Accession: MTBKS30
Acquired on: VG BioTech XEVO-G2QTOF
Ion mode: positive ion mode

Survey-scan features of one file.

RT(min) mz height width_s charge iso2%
11.40 623.284 1.3e3 2 - -
11.40 673.293 4.4e2 2 - -
11.40 1215.622 1.1e3 1 - -
11.40 638.278 7.3e2 2 - -
11.41 641.304 4.1e2 1 - -
11.41 608.231 6.7e2 2 - -
11.41 652.293 5.6e2 2 - -
11.41 274.642 5.5e2 1 - -
11.41 621.269 5.1e2 1 - -
11.41 1251.569 9.9e2 1 - -
11.41 638.269 5.0e2 1 - -
11.41 338.349 9.0e2 1 - -
11.41 1253.544 6.3e2 1 1 -
11.41 657.288 6.2e2 1 - -
11.42 1252.558 8.6e2 2 - -
11.42 1212.574 6.0e2 1 - -
11.42 671.273 5.5e2 3 1 -
11.42 225.164 4.1e2 3 - -
11.42 640.286 8.2e2 3 - -
11.42 671.286 4.3e2 1 - -
11.45 225.173 4.9e2 3 - -
11.45 171.145 4.8e2 2 - -
11.45 254.155 4.1e2 2 - -
11.45 202.180 4.3e2 3 - -
11.45 647.250 6.8e2 1 - -
11.45 143.126 7.3e2 3 - -
11.46 525.230 8.1e2 1 - -
11.46 236.142 5.0e2 1 - -
11.46 153.138 6.5e2 7 - -
11.47 143.128 5.3e2 1 - -
11.47 158.117 5.1e2 5 - -
11.47 130.159 4.5e2 3 - -
11.47 200.164 4.4e2 1 - -
11.47 245.115 7.4e2 6 - -
11.48 225.168 7.1e2 7 - -
11.48 525.223 9.0e2 5 - -
11.48 335.200 4.0e2 2 - -
11.49 202.179 4.2e2 1 - -
11.49 167.033 7.5e2 2 - -
11.49 236.143 5.5e2 3 - -
11.49 289.143 4.8e2 1 - -
11.49 512.301 5.2e2 1 2 -
11.49 279.164 4.4e2 1 - -
11.50 319.302 4.1e2 2 - -
11.50 897.575 4.1e2 1 - -
11.50 335.193 4.6e2 1 - -
11.50 525.244 4.0e2 1 - -
11.51 200.125 6.1e2 1 - -
11.51 202.180 4.9e2 1 - -
11.51 985.647 5.4e2 3 - -
11.51 608.317 4.5e2 1 - -
11.51 430.245 9.3e2 3 - -
11.51 897.595 7.3e2 3 - -
11.51 941.624 5.3e2 3 1 -
11.51 765.513 5.2e2 1 - -
11.51 853.580 5.0e2 1 1 -
11.52 143.125 7.4e2 3 - -
11.52 184.134 6.0e2 3 - -
11.52 897.577 4.3e2 1 - -
11.52 512.311 4.1e2 1 - -
11.52 941.605 5.1e2 3 - -
11.52 606.277 4.3e2 1 - -
11.52 254.154 5.2e2 2 - -
11.52 167.035 4.5e2 1 - -
11.53 130.159 5.0e2 3 - -
11.53 810.545 4.4e2 2 - -
11.53 124.086 7.2e2 11 - -
11.53 279.165 4.4e2 1 - -
11.53 171.148 6.2e2 2 - -
11.53 146.980 5.0e2 2 - -
11.54 809.558 6.8e2 1 - -
11.54 338.342 5.6e2 1 - -
11.54 512.301 4.7e2 1 - -
11.54 392.292 5.0e2 1 - -
11.54 941.622 4.8e2 1 - -
11.54 809.530 1.2e3 3 - -
11.55 722.482 4.0e2 1 1 -
11.55 200.124 6.4e2 3 - -
11.55 525.220 6.7e2 1 - -
11.55 677.480 5.8e2 1 - -
11.55 236.143 5.5e2 1 - -
11.55 153.136 5.1e2 1 - -
11.55 766.501 5.2e2 1 - -
11.56 853.554 6.9e2 1 1 -
11.56 200.129 4.5e2 1 - -
11.56 354.412 4.0e2 1 - -
11.56 184.138 4.5e2 1 - -
11.56 656.523 5.1e2 1 - -
11.56 245.112 6.9e2 2 - -
11.56 792.579 4.7e2 1 - -
11.57 633.449 9.1e2 1 - -
11.57 512.307 4.5e2 2 - -
11.57 809.539 1.1e3 1 - -
11.57 722.491 5.8e2 2 - -
11.57 788.463 5.6e2 0 - -
11.57 759.393 9.1e2 1 - -
11.57 281.293 8.8e2 1 - -
11.57 678.466 6.4e2 3 - -
11.58 766.514 9.2e2 1 - -
11.58 809.559 6.9e2 1 - -
11.58 202.179 4.5e2 4 - -
11.58 766.529 9.3e2 3 - -
11.58 656.529 7.5e2 3 - -
11.58 608.303 5.2e2 1 1 -
11.58 854.579 4.2e2 2 - -
11.58 612.505 6.1e2 3 - -
11.58 289.137 4.2e2 3 - -
11.58 568.476 8.1e2 1 - -
11.58 788.456 6.6e2 1 - -
11.58 146.980 6.3e2 3 - -
11.59 184.133 5.4e2 3 - -
11.59 744.576 4.6e2 1 - -
11.59 817.548 4.0e2 1 1 -
11.59 809.546 1.0e3 2 - -
11.59 792.563 1.1e3 2 1 -
11.59 721.468 6.4e2 1 - -
11.59 524.453 7.4e2 2 - -
11.59 700.556 7.2e2 4 - -
11.59 457.322 6.1e2 1 - -
11.59 744.589 4.3e2 2 1 -
11.59 307.228 4.2e2 2 - -
11.59 634.435 6.5e2 4 - -
11.59 612.515 6.1e2 1 - -
11.59 289.143 4.6e2 5 - -
11.59 225.171 4.4e2 1 - -
11.59 809.515 4.2e2 2 - -
11.59 760.411 1.2e3 4 1 -
11.59 719.366 1.0e3 1 - -
11.59 821.405 5.2e2 5 1 28
11.60 545.383 1.2e3 2 - -
11.60 568.470 7.9e2 1 - -
11.60 720.384 7.9e2 2 - -
11.60 810.528 4.0e2 1 - -
11.60 677.445 1.1e3 1 1 -
11.60 721.485 1.1e3 3 - -
11.60 680.347 6.9e2 4 - -
11.60 793.573 4.5e2 1 - -
11.60 853.397 4.8e2 3 - -
11.60 790.551 4.3e2 1 - -
11.60 501.355 1.2e3 4 - -
11.60 853.561 6.8e2 3 - -
11.60 568.489 5.5e2 1 - -
11.60 225.166 5.0e2 0 - -
11.61 720.361 4.3e2 1 - -
11.61 678.475 4.2e2 1 - -
11.61 153.138 6.6e2 4 - -
11.61 738.471 4.6e2 2 - -
11.61 338.334 4.1e2 2 - -
11.61 502.356 4.0e2 1 - -
11.61 607.289 1.0e3 2 - -
11.61 741.341 1.0e3 2 1 15
11.61 788.468 8.3e2 2 - -
11.61 680.360 4.4e2 1 - -
11.61 897.589 4.0e2 2 - -
11.61 767.513 4.0e2 3 - -
11.61 568.480 5.2e2 2 1 -
11.62 766.519 8.2e2 1 - -
11.62 590.411 5.4e2 2 - -
11.62 793.557 5.3e2 1 - -
11.62 612.508 4.5e2 1 - -
11.62 225.161 4.1e2 1 - -
11.62 788.460 7.7e2 1 - -
11.62 738.482 4.4e2 2 - -
11.63 146.980 5.4e2 2 - -
11.63 413.300 5.2e2 2 - -
11.63 457.334 6.4e2 1 - -
11.63 413.293 4.0e2 2 - -
11.63 781.364 4.5e2 1 - -
11.63 760.426 7.1e2 1 - -
11.63 766.508 6.0e2 1 1 -
11.63 720.389 4.5e2 2 - -
11.63 207.158 4.2e2 4 - -
11.63 854.567 4.1e2 2 - -
11.64 809.525 4.4e2 0 - -
11.64 761.403 4.2e2 2 - -
11.64 289.146 4.0e2 2 - -
11.64 545.381 7.6e2 2 - -
11.64 788.472 5.7e2 1 1 -
11.64 225.168 5.5e2 2 - -
11.64 633.437 1.0e3 1 - -
11.64 525.216 6.3e2 2 - -
11.64 130.159 5.5e2 7 - -
11.64 809.540 7.3e2 2 - -
11.64 184.132 4.6e2 3 - -
11.65 741.347 5.0e2 1 - -
11.65 338.343 4.6e2 2 - -
11.65 633.447 6.9e2 1 - -
11.65 721.491 7.8e2 3 - -
11.65 349.178 4.6e2 1 - -
11.65 760.427 4.1e2 1 - -
11.66 413.304 4.4e2 3 - -
11.66 741.360 4.3e2 1 1 -
11.66 153.139 5.4e2 3 - -
11.66 633.428 6.9e2 1 1 -
11.66 853.565 5.1e2 2 - -
11.66 719.369 8.5e2 1 - -
11.66 240.159 4.9e2 1 - -
11.67 633.441 6.2e2 1 - -
11.67 585.457 5.4e2 1 - -
11.67 765.529 7.6e2 1 - -
11.67 200.127 6.8e2 5 - -
11.67 457.268 4.7e2 1 - -
11.68 289.144 5.1e2 1 - -
11.68 143.125 7.2e2 3 - -
11.68 786.449 7.4e2 1 1 -
11.68 225.168 6.1e2 4 - -
11.68 677.448 4.3e2 1 - -
11.68 525.229 8.5e2 1 - -
11.69 633.434 4.5e2 2 - -
11.69 633.451 4.2e2 1 - -
11.69 200.126 5.5e2 2 - -
11.69 184.133 4.7e2 3 - -
11.69 349.173 4.5e2 2 - -
11.70 158.121 4.1e2 1 - -
11.70 607.278 5.0e2 1 - -
11.70 607.298 5.6e2 1 1 -
11.70 365.170 4.0e2 2 - -
11.70 785.451 9.9e2 1 - -
11.70 202.181 5.8e2 3 - -
11.71 419.317 9.6e2 3 - -
11.71 607.289 5.2e2 2 - -
11.71 367.187 4.1e2 3 - -
11.71 349.179 7.0e2 2 - -
11.71 254.152 4.7e2 1 - -
11.71 501.356 4.2e2 0 - -
11.71 545.387 4.2e2 1 - -
11.72 353.213 4.1e2 1 - -
11.72 525.225 1.3e3 4 - -
11.72 158.117 5.9e2 3 - -
11.73 335.198 4.7e2 3 - -
11.73 351.192 4.3e2 2 - -
11.73 245.115 9.0e2 4 - -
11.73 254.157 4.7e2 2 - -
11.73 240.158 5.1e2 1 - -
11.74 457.276 8.9e2 1 - -
11.74 236.143 5.7e2 7 1 -
11.74 607.294 5.3e2 1 - -
11.74 349.175 5.1e2 2 - -
11.74 153.138 7.7e2 2 - -
11.74 200.164 4.8e2 7 - -
11.74 171.151 4.7e2 2 - -
11.75 289.141 4.8e2 5 - -
11.75 419.311 8.3e2 1 - -
11.75 351.196 5.2e2 2 - -
11.75 457.268 6.9e2 2 - -
11.76 200.128 7.8e2 3 - -
11.76 349.180 5.3e2 1 - -
11.76 240.159 4.2e2 3 - -
11.76 457.274 6.3e2 1 - -
11.76 202.178 4.7e2 2 - -
11.77 104.104 5.1e2 1 - -
11.77 289.137 5.1e2 1 - -
11.77 153.143 4.0e2 1 1 -
11.77 200.126 4.9e2 2 - -
11.78 349.174 5.0e2 2 - -
11.78 637.406 4.5e2 2 - -
11.79 637.414 6.6e2 0 - -
11.79 236.141 4.5e2 1 - -
11.79 335.201 4.5e2 3 - -
11.79 637.399 5.3e2 1 - -
11.79 153.139 6.7e2 4 - -
11.79 353.212 4.0e2 1 - -
11.79 349.180 4.6e2 2 - -
11.79 225.166 4.5e2 3 - -
11.80 525.223 7.5e2 4 - -
11.80 289.140 5.8e2 3 - -
11.80 637.406 5.4e2 2 - -
11.81 367.185 5.0e2 3 - -
11.81 236.142 4.4e2 1 - -
11.82 245.119 4.3e2 1 - -
11.82 787.480 7.6e2 1 - -
11.82 816.510 5.0e2 2 - -
11.82 184.133 4.0e2 1 - -
11.82 793.560 4.5e2 1 - -
11.82 349.178 4.0e2 1 - -
11.83 143.125 5.2e2 2 - -
11.83 184.135 4.3e2 2 - -
11.84 748.429 6.1e2 2 - -
11.84 789.478 4.6e2 2 - -
11.84 789.444 4.5e2 2 - -
11.84 225.169 5.0e2 2 - -
11.84 349.175 4.9e2 1 - -
11.84 820.611 4.0e2 1 - -
11.85 816.502 6.8e2 1 - -
11.85 708.372 4.2e2 2 - -
11.85 815.474 1.1e3 2 - -
11.85 748.413 5.9e2 2 - -
11.85 707.377 9.4e2 2 - -
11.85 200.128 7.3e2 1 - -
11.86 613.475 8.7e2 1 - -
11.86 171.151 4.6e2 1 - -
11.86 769.375 5.9e2 2 - -
11.86 816.486 4.6e2 2 - -
11.86 637.418 4.4e2 1 - -
11.86 748.400 4.3e2 2 - -
11.86 613.498 6.8e2 2 - -
11.87 236.146 4.9e2 2 - -
11.87 158.118 4.7e2 2 - -
11.87 816.518 4.2e2 1 - -
11.87 146.983 4.4e2 1 - -
11.87 788.449 8.3e2 2 - -
11.87 707.394 6.9e2 2 - -
11.87 236.142 5.4e2 3 - -
11.88 335.203 4.0e2 2 - -
11.88 748.410 4.8e2 2 - -
11.88 171.148 6.8e2 4 - -
11.89 340.342 9.6e2 1 - -
11.89 792.570 8.8e2 1 1 -
11.89 321.310 7.9e2 0 - -
11.89 747.395 4.7e2 2 - -
11.89 367.183 4.2e2 2 - -
11.89 792.547 4.9e2 3 - -
11.89 787.429 1.0e3 2 1 -
11.90 228.195 8.8e2 2 - -
11.90 124.087 7.1e2 7 - -
11.90 816.509 5.3e2 1 - -
11.90 143.125 5.6e2 2 - -
11.90 226.182 5.4e2 1 - -
11.90 146.980 5.7e2 2 - -
11.91 321.320 1.0e3 2 - -
11.91 793.570 5.0e2 4 - -
11.91 747.427 4.4e2 1 - -
11.91 788.463 4.9e2 2 - -
11.91 613.494 6.0e2 1 - -
11.91 245.115 8.2e2 5 - -
11.91 525.224 7.7e2 1 - -
11.91 225.167 4.1e2 1 - -
11.92 153.139 6.6e2 4 - -
11.92 254.156 5.1e2 5 - -
11.92 525.233 4.8e2 1 - -
11.92 184.133 4.0e2 2 - -
11.93 254.154 4.2e2 2 - -
11.93 225.170 5.0e2 1 - -
11.93 747.397 4.9e2 1 - -
11.94 787.472 4.1e2 2 - -
11.94 349.177 5.4e2 3 - -
11.94 143.126 4.4e2 6 - -
11.94 234.964 4.1e2 2 - -
11.97 881.588 5.6e2 3 - -
11.97 335.200 5.3e2 3 - -
11.97 814.495 5.6e2 3 - -
11.97 793.532 5.2e2 2 - -
11.97 124.084 6.3e2 3 - -
11.97 793.558 5.5e2 5 - -
11.97 200.126 4.1e2 1 - -
11.97 837.571 8.2e2 3 - -
11.98 236.962 4.3e2 4 - -
11.98 749.517 7.6e2 2 - -
11.98 289.140 4.6e2 5 - -
11.98 158.116 5.0e2 3 - -
11.99 661.473 5.7e2 1 - -
11.99 794.554 4.0e2 1 - -
11.99 225.170 5.4e2 2 - -
11.99 813.495 6.5e2 1 - -
11.99 225.167 5.1e2 3 - -
11.99 184.134 5.9e2 1 - -
11.99 234.961 5.0e2 2 - -
11.99 200.130 4.9e2 2 - -
11.99 236.142 5.8e2 7 - -
11.99 130.161 4.9e2 2 - -
12.00 661.462 6.6e2 1 1 -
12.00 289.137 4.0e2 1 - -
12.00 171.149 6.0e2 5 - -
12.00 793.540 6.6e2 3 - -
12.00 349.175 4.0e2 1 - -
12.00 705.494 7.0e2 3 - -
12.00 349.181 4.8e2 2 - -
12.00 130.159 4.4e2 2 - -
12.00 146.981 4.0e2 1 - -
12.01 837.567 7.3e2 2 - -
12.01 153.135 4.6e2 1 - -
12.01 245.117 7.8e2 6 - -
12.01 525.226 7.4e2 1 - -
12.01 234.965 5.1e2 1 - -
12.02 705.504 5.4e2 1 1 -
12.02 200.128 4.1e2 2 - -
12.02 793.526 5.1e2 1 - -
12.03 749.539 4.2e2 2 - -
12.03 573.415 4.2e2 4 - -
12.04 349.178 5.7e2 1 - -
12.04 202.180 5.4e2 1 - -
12.04 289.142 4.4e2 2 - -
12.05 749.512 6.4e2 1 - -
12.05 200.129 4.2e2 1 - -
12.05 525.226 4.8e2 1 - -
12.05 225.167 4.8e2 3 - -
12.05 236.960 4.2e2 1 - -
12.06 661.469 5.4e2 1 - -
12.06 234.963 4.3e2 2 - -
12.06 837.583 4.9e2 1 - -
12.06 349.176 4.4e2 2 - -
12.07 200.129 4.3e2 1 - -
12.08 130.159 4.1e2 1 - -
12.08 335.198 4.9e2 1 - -
12.08 367.190 4.7e2 2 - -
12.08 254.153 4.3e2 2 - -
12.08 245.115 7.5e2 2 - -
12.08 104.109 5.9e2 1 - -
12.08 365.178 4.1e2 1 - -
12.09 289.142 4.7e2 1 - -
